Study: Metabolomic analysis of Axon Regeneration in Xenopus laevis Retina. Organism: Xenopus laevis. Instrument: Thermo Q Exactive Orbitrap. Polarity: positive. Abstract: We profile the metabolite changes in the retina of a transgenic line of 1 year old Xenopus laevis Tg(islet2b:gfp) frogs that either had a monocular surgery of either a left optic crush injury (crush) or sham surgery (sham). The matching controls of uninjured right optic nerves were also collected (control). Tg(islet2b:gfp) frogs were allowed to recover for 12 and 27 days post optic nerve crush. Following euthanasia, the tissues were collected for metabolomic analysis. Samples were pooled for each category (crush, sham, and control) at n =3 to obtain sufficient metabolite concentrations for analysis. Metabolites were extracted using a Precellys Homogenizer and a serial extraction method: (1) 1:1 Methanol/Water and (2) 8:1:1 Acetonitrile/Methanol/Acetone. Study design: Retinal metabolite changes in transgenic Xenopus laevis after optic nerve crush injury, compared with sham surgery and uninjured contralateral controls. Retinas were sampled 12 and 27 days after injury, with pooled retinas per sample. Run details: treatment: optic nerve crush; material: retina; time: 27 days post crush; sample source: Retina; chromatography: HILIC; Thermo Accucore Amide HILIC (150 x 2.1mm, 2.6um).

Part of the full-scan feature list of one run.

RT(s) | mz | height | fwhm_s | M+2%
163 | 553.3121 | 3.1e5 | 6 | -
163 | 478.2918 | 3.0e5 | 6 | -
163 | 239.1482 | 3.0e5 | 5 | -
163 | 453.2083 | 2.9e5 | 6 | -
164 | 576.4090 | 1.2e6 | 7 | 6
164 | 372.2581 | 7.0e5 | 4 | -
164 | 393.2082 | 6.7e5 | 6 | -
164 | 520.3312 | 5.1e5 | 6 | -
164 | 437.2345 | 4.8e5 | 6 | -
164 | 416.2842 | 4.7e5 | 5 | -
164 | 698.4222 | 4.3e5 | 6 | -
164 | 460.3101 | 3.5e5 | 3 | -
168 | 146.1172 | 1.2e6 | 3 | -
168 | 167.1538 | 7.4e5 | 5 | -
168 | 217.1040 | 3.6e5 | 6 | -
169 | 298.3094 | 2.6e6 | 6 | -
169 | 105.0424 | 2.2e6 | 4 | -
169 | 102.0915 | 1.9e6 | 5 | -
169 | 113.1073 | 1.2e6 | 5 | -
169 | 88.1124 | 7.7e5 | 5 | -
169 | 100.1123 | 6.5e5 | 5 | -
169 | 81.0452 | 6.4e5 | 5 | -
169 | 282.3147 | 5.5e5 | 6 | -
169 | 95.0606 | 5.2e5 | 5 | -
169 | 123.0790 | 5.0e5 | 5 | -
169 | 79.9902 | 4.9e5 | 4 | -
169 | 69.0453 | 4.3e5 | 5 | -
169 | 346.3093 | 3.6e5 | 6 | -
169 | 337.1453 | 3.3e5 | 5 | -
169 | 273.1663 | 2.9e5 | 6 | -
170 | 279.0925 | 2.1e6 | 5 | -
170 | 352.1813 | 1.7e6 | 5 | 3
170 | 300.3251 | 1.2e6 | 6 | -
170 | 318.2912 | 1.1e6 | 6 | 26
170 | 324.1501 | 8.2e5 | 5 | -
170 | 240.1798 | 4.3e5 | 5 | -
170 | 228.2679 | 4.3e5 | 6 | -
170 | 141.1382 | 4.1e5 | 6 | -
170 | 130.1588 | 3.2e5 | 6 | -
170 | 328.2318 | 3.2e5 | 5 | -
171 | 83.0608 | 3.3e6 | 4 | -
171 | 313.3202 | 3.5e5 | 6 | -
171 | 285.2891 | 3.2e5 | 6 | -
171 | 284.3236 | 2.9e5 | 3 | -
181 | 86.0968 | 1.7e6 | 5 | -
181 | 69.0453 | 3.2e5 | 4 | -
187 | 282.3148 | 2.8e6 | 4 | 8
187 | 139.1227 | 2.6e6 | 4 | -
187 | 105.1105 | 2.4e6 | 3 | -
187 | 217.1041 | 2.3e6 | 4 | -
187 | 141.1383 | 2.1e6 | 4 | -
187 | 228.2681 | 2.1e6 | 4 | -
187 | 324.1502 | 2.1e6 | 3 | -
187 | 263.0882 | 1.9e6 | 4 | -
187 | 273.1665 | 1.8e6 | 4 | -
187 | 346.3094 | 1.8e6 | 4 | -
187 | 344.2269 | 1.7e6 | 4 | -
187 | 130.1589 | 1.6e6 | 4 | -
187 | 118.0863 | 1.6e6 | 4 | -
187 | 118.1227 | 1.5e6 | 4 | -
187 | 388.2528 | 1.4e6 | 4 | -
187 | 261.1302 | 1.4e6 | 4 | -
187 | 111.0918 | 1.4e6 | 4 | -
187 | 300.2008 | 1.4e6 | 4 | -
187 | 305.1561 | 1.4e6 | 4 | -
187 | 69.0453 | 1.4e6 | 4 | -
187 | 79.9902 | 1.3e6 | 3 | -
187 | 87.1002 | 1.3e6 | 3 | -
187 | 132.1017 | 1.2e6 | 4 | -
187 | 240.1799 | 1.2e6 | 4 | -
187 | 313.3203 | 1.2e6 | 4 | -
187 | 353.1442 | 1.1e6 | 4 | -
187 | 285.2894 | 1.1e6 | 4 | -
187 | 195.1488 | 1.1e6 | 4 | -
187 | 208.1175 | 1.1e6 | 4 | -
187 | 337.1454 | 1.0e6 | 4 | -
187 | 196.2055 | 1.0e6 | 4 | -
187 | 203.1750 | 9.8e5 | 4 | -
187 | 328.2320 | 9.8e5 | 4 | -
187 | 314.3044 | 9.7e5 | 4 | -
187 | 318.2783 | 9.7e5 | 4 | -
187 | 95.0607 | 9.5e5 | 4 | -
187 | 258.2784 | 9.5e5 | 4 | -
187 | 349.1822 | 9.2e5 | 4 | -
187 | 326.3771 | 9.2e5 | 4 | -
187 | 182.1899 | 9.1e5 | 4 | -
187 | 299.3049 | 8.8e5 | 4 | -
187 | 144.9819 | 8.8e5 | 5 | -
187 | 271.2737 | 8.7e5 | 4 | -
187 | 81.0452 | 8.3e5 | 4 | -
187 | 277.1133 | 8.3e5 | 4 | -
187 | 153.1383 | 8.0e5 | 4 | -
187 | 348.3250 | 7.7e5 | 4 | -
187 | 127.1229 | 7.7e5 | 4 | -
187 | 368.4240 | 7.5e5 | 4 | -
187 | 193.1331 | 7.3e5 | 4 | -
187 | 242.2835 | 7.3e5 | 4 | -
187 | 296.2939 | 7.2e5 | 4 | -
187 | 270.2784 | 7.1e5 | 4 | -
187 | 312.2887 | 7.0e5 | 3 | -
187 | 308.2422 | 7.0e5 | 4 | -
187 | 313.1976 | 6.9e5 | 4 | -
187 | 155.1175 | 6.7e5 | 4 | -
187 | 215.1249 | 6.6e5 | 4 | -
187 | 251.1847 | 6.6e5 | 4 | -
187 | 296.2424 | 6.6e5 | 3 | -
187 | 116.1070 | 6.4e5 | 4 | -
187 | 366.2911 | 6.1e5 | 4 | -
187 | 195.1223 | 6.1e5 | 4 | -
187 | 114.1278 | 6.0e5 | 4 | -
187 | 393.2082 | 6.0e5 | 4 | -
187 | 488.3566 | 5.8e5 | 4 | -
187 | 365.1561 | 5.5e5 | 3 | -
187 | 97.0763 | 5.5e5 | 4 | -
187 | 331.2081 | 5.4e5 | 4 | -
187 | 119.1179 | 5.3e5 | 5 | -
187 | 155.1441 | 5.2e5 | 5 | -
187 | 338.2598 | 5.2e5 | 4 | 35
187 | 212.1487 | 5.2e5 | 4 | -
187 | 168.1572 | 5.0e5 | 5 | -
187 | 91.0545 | 4.9e5 | 4 | -
187 | 312.3616 | 4.9e5 | 4 | -
187 | 147.1206 | 4.9e5 | 5 | -
187 | 148.0965 | 4.9e5 | 4 | -
187 | 270.3147 | 4.9e5 | 4 | -
187 | 342.3357 | 4.6e5 | 3 | -
187 | 610.3699 | 4.5e5 | 4 | -
187 | 158.1536 | 4.3e5 | 4 | -
187 | 336.2733 | 4.3e5 | 3 | -
187 | 374.3405 | 3.8e5 | 4 | -
187 | 409.1822 | 3.8e5 | 3 | -
187 | 230.2472 | 3.8e5 | 4 | -
187 | 371.0912 | 3.7e5 | 4 | -
187 | 330.3145 | 3.6e5 | 4 | -
187 | 493.3121 | 3.5e5 | 4 | -
187 | 104.1053 | 3.5e5 | 12 | -
187 | 228.2316 | 3.5e5 | 4 | -
187 | 378.1969 | 3.5e5 | 4 | -
187 | 146.9800 | 3.4e5 | 5 | -
187 | 250.2008 | 3.4e5 | 4 | -
187 | 222.1695 | 3.3e5 | 4 | -
187 | 239.1483 | 3.3e5 | 4 | -
187 | 129.1385 | 3.3e5 | 4 | -
187 | 522.3177 | 3.3e5 | 4 | -
187 | 564.3573 | 3.3e5 | 4 | -
187 | 160.1328 | 3.1e5 | 5 | -
187 | 444.3306 | 3.1e5 | 4 | -
187 | 101.1076 | 3.1e5 | 4 | -
187 | 173.0781 | 3.1e5 | 7 | -
187 | 533.3862 | 3.0e5 | 4 | -
187 | 277.1042 | 3.0e5 | 4 | -
187 | 553.3121 | 3.0e5 | 3 | -
187 | 698.4219 | 2.9e5 | 4 | -
187 | 172.1692 | 2.9e5 | 5 | -
187 | 316.3201 | 2.7e5 | 4 | -
191 | 146.1172 | 3.0e6 | 4 | -
191 | 88.1124 | 2.8e6 | 9 | -
191 | 118.0862 | 7.7e5 | 4 | -
191 | 183.1618 | 4.0e5 | 5 | -
194 | 87.0920 | 1.3e6 | 7 | -
194 | 79.9902 | 1.3e6 | 7 | -
194 | 115.1230 | 5.3e5 | 7 | -
194 | 654.3959 | 5.1e5 | 8 | 23
194 | 416.2840 | 3.7e5 | 8 | -
194 | 460.3100 | 3.2e5 | 4 | -
194 | 560.4139 | 2.8e5 | 8 | -
196 | 282.3148 | 3.4e6 | 4 | 11
196 | 130.1588 | 3.0e6 | 4 | -
196 | 217.1041 | 2.7e6 | 4 | -
196 | 344.2268 | 2.7e6 | 5 | -
196 | 228.2680 | 2.6e6 | 4 | -
196 | 273.1664 | 2.6e6 | 4 | -
196 | 111.0917 | 2.6e6 | 4 | -
196 | 263.0881 | 2.6e6 | 4 | -
196 | 69.0453 | 2.5e6 | 4 | -
196 | 300.2008 | 2.4e6 | 4 | -
196 | 95.0607 | 2.4e6 | 4 | -
196 | 313.3203 | 2.3e6 | 4 | -
196 | 346.3093 | 2.3e6 | 4 | -
196 | 305.1561 | 2.2e6 | 4 | -
196 | 388.2528 | 2.2e6 | 6 | -
196 | 118.1226 | 2.2e6 | 4 | -
196 | 102.1279 | 2.1e6 | 5 | -
196 | 196.2055 | 2.1e6 | 4 | -
196 | 81.0452 | 2.0e6 | 4 | -
196 | 284.2060 | 2.0e6 | 4 | -
196 | 182.1899 | 1.9e6 | 4 | -
196 | 240.1798 | 1.9e6 | 4 | -
196 | 314.3043 | 1.9e6 | 4 | -
196 | 195.1487 | 1.9e6 | 4 | -
196 | 353.1442 | 1.9e6 | 5 | -
196 | 284.3384 | 1.8e6 | 4 | -
196 | 432.2790 | 1.7e6 | 8 | -
196 | 271.2736 | 1.7e6 | 4 | -
196 | 123.0790 | 1.7e6 | 4 | -
196 | 261.1301 | 1.6e6 | 4 | -
196 | 284.3220 | 1.6e6 | 5 | -
196 | 258.2784 | 1.6e6 | 4 | -
196 | 299.3049 | 1.5e6 | 4 | -
196 | 97.0763 | 1.5e6 | 4 | -
